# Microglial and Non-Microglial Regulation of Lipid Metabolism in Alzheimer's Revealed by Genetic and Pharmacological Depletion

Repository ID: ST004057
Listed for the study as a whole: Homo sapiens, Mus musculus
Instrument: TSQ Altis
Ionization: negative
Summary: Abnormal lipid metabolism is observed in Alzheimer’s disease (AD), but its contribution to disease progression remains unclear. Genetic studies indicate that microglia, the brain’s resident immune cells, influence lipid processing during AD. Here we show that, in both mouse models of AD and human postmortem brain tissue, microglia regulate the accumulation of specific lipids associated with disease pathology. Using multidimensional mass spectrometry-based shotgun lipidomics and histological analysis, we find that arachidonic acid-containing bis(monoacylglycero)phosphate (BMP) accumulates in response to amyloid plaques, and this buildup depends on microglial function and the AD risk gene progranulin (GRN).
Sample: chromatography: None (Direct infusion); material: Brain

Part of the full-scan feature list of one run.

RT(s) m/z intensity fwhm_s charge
2 928.9 2.0e4 6 -
3 624.0 1.6e4 8 -
3 675.5 1.2e4 2 -
4 658.3 4.8e4 3 -
4 631.1 1.3e4 6 -
4 603.6 1.3e4 2 -
4 931.7 1.0e4 10 -
5 782.7 2.2e4 4 1
5 673.5 2.1e4 5 -
5 611.7 2.0e4 4 -
5 995.3 1.3e4 4 -
6 748.6 2.4e4 7 -
6 739.1 1.6e4 6 -
6 957.8 1.0e4 5 -
6 760.0 2.5e4 3 -
6 729.2 2.1e4 6 -
6 747.8 1.4e4 4 -
7 858.8 2.3e4 6 -
7 977.9 1.6e4 5 -
8 822.2 3.6e4 4 -
8 919.3 2.7e4 4 -
8 968.2 2.3e4 6 -
8 881.2 2.2e4 4 -
9 939.4 6.9e4 5 -
9 968.6 6.0e4 4 1
9 982.4 5.8e4 5 -
9 963.9 3.7e4 6 -
9 738.2 3.2e4 4 -
9 954.0 2.6e4 5 -
9 634.3 2.0e4 6 -
9 630.4 1.8e4 2 -
9 668.6 1.7e4 6 -
10 731.5 1.1e5 3 -
10 842.5 1.0e5 3 1
10 738.6 9.2e4 6 -
10 927.5 8.9e4 10 -
10 612.8 8.1e4 3 -
10 608.9 7.8e4 4 -
10 737.5 7.0e4 4 -
10 613.7 6.9e4 6 1
10 611.8 6.6e4 2 -
10 736.0 6.6e4 4 -
10 702.2 6.4e4 6 1
10 619.9 6.3e4 4 -
10 901.0 6.3e4 5 1
10 931.1 6.1e4 5 -
10 872.6 6.0e4 3 -
10 706.6 5.7e4 6 1
10 913.4 5.6e4 3 -
10 693.8 5.6e4 7 -
10 944.7 5.5e4 6 1
10 699.4 5.4e4 4 -
10 606.6 5.3e4 3 -
10 625.8 5.2e4 6 -
10 870.1 5.2e4 2 -
10 618.8 5.2e4 5 -
10 874.1 5.1e4 5 -
10 916.4 5.0e4 4 -
10 622.6 4.9e4 3 -
10 697.0 4.9e4 3 -
10 735.0 4.9e4 5 -
10 636.6 4.8e4 6 -
10 859.8 4.8e4 7 -
10 695.4 4.7e4 3 -
10 955.5 4.5e4 2 -
10 698.5 4.3e4 4 -
10 697.8 4.1e4 3 -
10 951.1 4.1e4 4 1
10 915.4 4.0e4 5 -
10 949.5 4.0e4 4 -
10 865.8 4.0e4 7 -
10 946.5 4.0e4 4 -
10 662.7 3.9e4 6 -
10 607.4 3.9e4 6 -
10 617.1 3.6e4 4 -
10 904.0 3.6e4 4 -
10 869.3 3.6e4 3 -
10 689.1 3.5e4 9 -
10 920.0 3.3e4 7 -
10 943.5 3.2e4 4 -
10 929.6 3.2e4 3 -
10 659.9 3.1e4 2 -
10 992.3 2.9e4 8 -
10 891.6 2.7e4 6 -
10 997.7 2.5e4 6 -
10 841.9 2.1e4 8 -
10 678.9 3.8e4 6 -
10 972.6 3.5e4 6 -
10 625.5 3.5e4 6 -
10 715.7 3.4e4 6 1
10 753.1 3.4e4 5 -
10 643.8 3.0e4 4 -
10 689.9 2.6e4 6 -
10 672.3 2.4e4 4 -
10 925.0 2.2e4 5 -
10 925.9 2.2e4 6 -
10 826.7 1.6e4 6 -
10 741.0 1.3e4 4 -
11 691.7 3.4e4 6 -
11 664.1 2.8e4 6 -
11 655.3 2.4e4 7 -
12 788.9 3.4e4 6 -
12 633.1 2.9e4 6 -
12 799.1 1.6e4 3 -
12 624.5 1.3e4 6 -
13 880.8 3.5e4 6 -
13 787.2 2.9e4 8 -
13 957.3 2.2e4 2 -
14 862.1 3.8e4 3 -
14 897.3 8.5e4 14 -
14 941.8 7.7e4 17 -
14 922.0 6.6e4 6 -
14 875.4 6.0e4 10 -
14 976.6 5.9e4 14 -
14 854.1 5.5e4 7 -
14 855.3 5.1e4 7 -
14 853.1 4.5e4 9 -
14 931.2 4.4e4 7 -
14 958.4 4.3e4 14 -
15 761.9 1.1e5 5 -
15 883.1 9.4e4 4 -
15 771.5 9.4e4 6 -
15 809.4 8.6e4 3 -
15 627.1 8.4e4 26 -
15 628.7 8.2e4 15 -
15 698.9 8.0e4 5 -
15 870.5 7.6e4 6 1
15 615.4 7.6e4 5 -
15 759.1 7.6e4 6 -
15 877.3 7.3e4 36 -
15 669.0 7.2e4 10 -
15 970.7 7.0e4 3 -
15 632.6 7.0e4 14 -
15 785.6 6.7e4 6 -
15 623.2 6.7e4 7 -
15 745.2 6.7e4 8 -
15 649.8 6.3e4 12 -
15 670.4 6.2e4 11 1
15 908.7 6.0e4 3 -
15 951.5 5.9e4 6 1
15 719.9 5.8e4 6 -
15 976.3 5.7e4 5 -
15 954.7 5.6e4 5 -
15 925.5 5.6e4 14 -
15 895.1 5.5e4 5 -
15 915.2 5.2e4 5 -
15 974.7 5.1e4 4 -
15 889.4 4.8e4 12 -
15 667.3 4.7e4 4 -
15 972.3 4.7e4 12 -
15 902.1 4.2e4 6 -
15 944.0 4.1e4 7 -
15 997.4 3.7e4 6 -
15 914.4 3.6e4 6 -
15 971.3 3.6e4 12 -
16 727.4 1.1e5 21 -
16 824.5 9.7e4 5 -
16 706.2 9.3e4 6 -
16 602.4 9.0e4 18 -
16 700.4 9.0e4 3 -
16 868.5 8.3e4 14 1
16 828.4 8.2e4 10 -
16 716.1 8.0e4 3 -
16 641.6 7.9e4 6 -
16 803.5 7.5e4 5 -
16 735.1 7.5e4 4 -
16 725.3 7.4e4 4 -
16 857.4 7.1e4 14 -
16 893.5 7.0e4 4 -
16 698.1 6.8e4 6 -
16 655.7 6.2e4 5 -
16 904.6 6.1e4 13 -
16 905.6 6.1e4 6 -
16 987.7 6.0e4 7 1
16 619.1 6.0e4 10 -
16 645.1 5.9e4 4 1
16 614.2 5.8e4 4 -
16 637.3 5.7e4 8 -
16 969.3 5.7e4 9 -
16 813.5 5.6e4 10 -
16 912.4 5.4e4 14 -
16 962.7 5.3e4 8 -
16 612.3 5.2e4 7 -
16 959.5 5.1e4 15 -
16 938.6 5.0e4 14 -
16 664.5 4.9e4 6 -
16 624.2 4.7e4 5 -
16 999.2 4.7e4 8 -
16 923.8 4.6e4 2 -
16 966.8 4.4e4 6 -
16 675.1 4.3e4 5 -
16 981.6 3.6e4 9 -
16 965.1 3.3e4 10 -
16 979.8 2.1e4 8 -
17 693.4 1.3e5 32 1
17 818.4 1.0e5 12 1
17 863.6 9.2e4 36 -
17 731.1 8.5e4 10 -
17 725.6 7.7e4 8 -
17 730.1 7.6e4 6 -
17 658.9 6.9e4 6 -
17 910.2 6.9e4 6 1
17 802.8 6.8e4 10 -
17 928.6 6.8e4 12 1
17 799.4 5.8e4 6 -
17 631.6 5.7e4 15 -
17 908.1 5.7e4 18 -
17 638.2 5.5e4 9 -
17 629.6 5.5e4 6 -
17 990.2 5.5e4 4 -
17 805.9 5.2e4 11 -
17 611.6 5.0e4 4 -
17 933.9 4.9e4 7 -
17 634.3 4.5e4 4 -
17 676.4 4.5e4 3 -
17 854.7 4.4e4 6 -
17 622.2 4.2e4 8 -
17 907.3 4.2e4 5 -
17 965.8 4.1e4 13 -
18 742.5 1.4e5 34 1
18 744.2 1.1e5 6 -
18 817.4 9.1e4 10 -
18 820.9 8.5e4 14 -
18 677.4 7.5e4 6 -
18 608.5 6.9e4 12 -
18 630.8 6.7e4 15 -
18 876.0 6.4e4 22 -
18 712.9 6.2e4 11 -
18 957.9 6.2e4 12 -
18 983.8 6.0e4 8 -
18 683.5 6.0e4 10 -
18 895.5 5.6e4 8 -
18 954.2 5.5e4 8 -
18 660.5 5.4e4 11 -
18 860.3 5.3e4 5 -
18 891.8 4.8e4 6 -
18 932.5 4.5e4 22 -
18 905.0 4.2e4 7 -
18 952.7 3.8e4 8 -
18 888.2 3.8e4 4 -
18 938.2 3.1e4 6 -
18 810.5 1.4e5 32 -
18 815.4 1.1e5 15 -
18 756.5 1.0e5 15 -
18 650.9 9.8e4 15 1
18 883.5 9.6e4 42 -
18 812.4 9.2e4 13 -
18 898.9 8.6e4 6 -
18 846.5 8.0e4 7 -
18 604.7 7.0e4 34 -
18 876.8 6.8e4 6 -
18 704.5 6.6e4 29 -
18 829.3 6.6e4 8 -
18 621.8 6.3e4 10 -
18 759.6 6.1e4 7 -
18 607.2 6.1e4 8 -
18 616.0 6.0e4 6 -
18 699.8 5.9e4 6 -
18 802.4 5.5e4 8 -
18 692.1 5.5e4 20 -
18 695.7 5.5e4 13 -
18 617.6 5.4e4 10 1
18 758.7 5.2e4 6 -
18 923.3 5.0e4 8 -
18 713.3 4.8e4 10 -
18 914.7 4.8e4 6 -
18 970.2 4.7e4 12 -
18 646.4 4.5e4 6 -
18 913.7 4.4e4 14 -
18 989.3 4.3e4 11 -
18 996.5 4.1e4 8 -
18 996.0 3.9e4 6 -
18 619.5 3.4e4 17 -
18 997.8 2.7e4 9 -
19 796.4 1.7e5 16 1
19 722.9 1.0e5 3 -
19 660.9 8.1e4 19 -
19 990.6 7.4e4 7 -
19 872.8 7.3e4 10 1
19 663.6 7.2e4 5 -
19 616.8 7.1e4 7 -
19 866.7 7.1e4 9 -
19 614.8 7.0e4 21 -
19 731.5 6.8e4 12 -
19 605.1 6.6e4 12 -
19 977.6 6.4e4 7 -
19 843.5 6.1e4 26 -
19 697.8 5.9e4 7 -
19 771.1 5.9e4 8 -
19 925.1 5.3e4 7 -
19 613.0 5.2e4 22 -
19 601.9 5.0e4 6 -
19 921.5 4.9e4 18 -
20 822.6 1.2e5 15 -
20 830.4 9.5e4 10 -
20 680.5 8.9e4 18 -
20 847.5 8.0e4 30 -
20 761.6 7.5e4 19 -
20 849.5 7.3e4 18 -
20 632.9 7.0e4 12 -
20 603.8 6.0e4 16 -
20 802.1 5.9e4 6 -
20 919.7 5.7e4 6 -
20 654.1 5.2e4 7 -
20 939.4 5.0e4 29 -
20 921.0 4.9e4 17 -
20 930.3 4.4e4 10 -
20 968.0 3.9e4 14 -
21 754.2 1.2e5 7 -
21 780.6 9.3e4 28 -
21 723.4 9.0e4 18 -
21 642.6 7.4e4 22 -
21 621.4 7.3e4 5 -
21 696.5 7.2e4 8 -
21 848.3 7.1e4 7 -
21 682.7 7.0e4 18 -
21 982.5 6.6e4 10 1
21 633.5 6.4e4 6 -
21 733.8 6.2e4 12 -
21 805.4 6.2e4 26 -
21 661.4 6.0e4 6 1
21 881.4 6.0e4 20 -
21 650.3 5.5e4 26 -
21 933.2 5.5e4 8 -
21 648.2 5.3e4 6 -
21 971.7 5.2e4 3 -
21 879.4 5.0e4 4 -
21 961.4 4.9e4 14 -
21 942.6 3.9e4 11 -
22 761.0 9.2e4 6 -
22 809.2 8.8e4 7 -
22 671.0 7.6e4 10 -
22 721.4 7.4e4 22 -
22 882.7 7.2e4 6 -
22 655.2 7.1e4 6 -
22 613.6 6.6e4 10 -
22 646.7 6.5e4 9 -
22 667.0 6.2e4 18 -
22 937.5 6.1e4 14 -
22 610.2 5.9e4 20 -
22 668.5 5.7e4 21 -
22 903.9 5.6e4 14 -
22 993.0 4.7e4 14 1
22 867.8 4.3e4 5 -
22 975.9 4.2e4 4 -
22 730.4 1.2e5 18 -
22 738.8 9.2e4 8 -
22 827.4 8.1e4 5 -
22 693.9 7.7e4 5 -
22 740.9 7.7e4 12 -
22 658.0 7.3e4 10 -
22 695.0 7.0e4 6 -
22 654.6 7.0e4 25 -
22 702.1 6.9e4 12 -
22 651.4 6.8e4 4 -
22 713.9 6.6e4 6 -
22 874.3 6.4e4 11 1
22 735.4 6.3e4 6 -
22 980.5 6.2e4 12 -
22 605.9 6.2e4 16 -
22 665.2 6.1e4 11 -
22 968.8 5.6e4 6 -
22 931.5 5.4e4 10 -
22 984.6 5.3e4 14 1
22 988.4 5.2e4 10 -
22 948.3 4.8e4 12 -
23 814.5 9.6e4 22 -
23 675.2 8.6e4 21 -
23 606.8 8.0e4 5 -
23 717.5 7.9e4 10 -
23 622.7 7.7e4 12 -
23 732.1 7.3e4 14 -
23 607.7 7.0e4 9 -
23 966.4 6.1e4 11 -
23 861.5 6.0e4 18 -
23 960.0 5.9e4 10 -
23 950.7 5.8e4 21 -
23 618.8 5.7e4 12 -
23 611.9 5.5e4 13 -
23 670.0 5.5e4 5 -
23 979.5 5.4e4 18 -
23 963.7 4.1e4 11 -
24 786.7 1.0e5 14 -
24 672.1 8.6e4 13 -
24 782.8 8.6e4 6 -
24 699.3 8.2e4 18 -
24 863.0 8.0e4 6 1
24 663.8 7.3e4 23 -
24 906.5 6.6e4 28 -
24 721.7 6.5e4 6 -
24 638.8 6.3e4 17 -
24 867.4 5.6e4 9 -
24 647.4 5.5e4 10 -
24 991.5 5.4e4 7 1
24 653.9 5.3e4 14 -
24 628.1 4.9e4 9 -
24 973.1 4.1e4 13 -
24 977.1 4.0e4 8 -
24 615.6 3.6e4 6 -
25 719.3 8.2e4 13 -
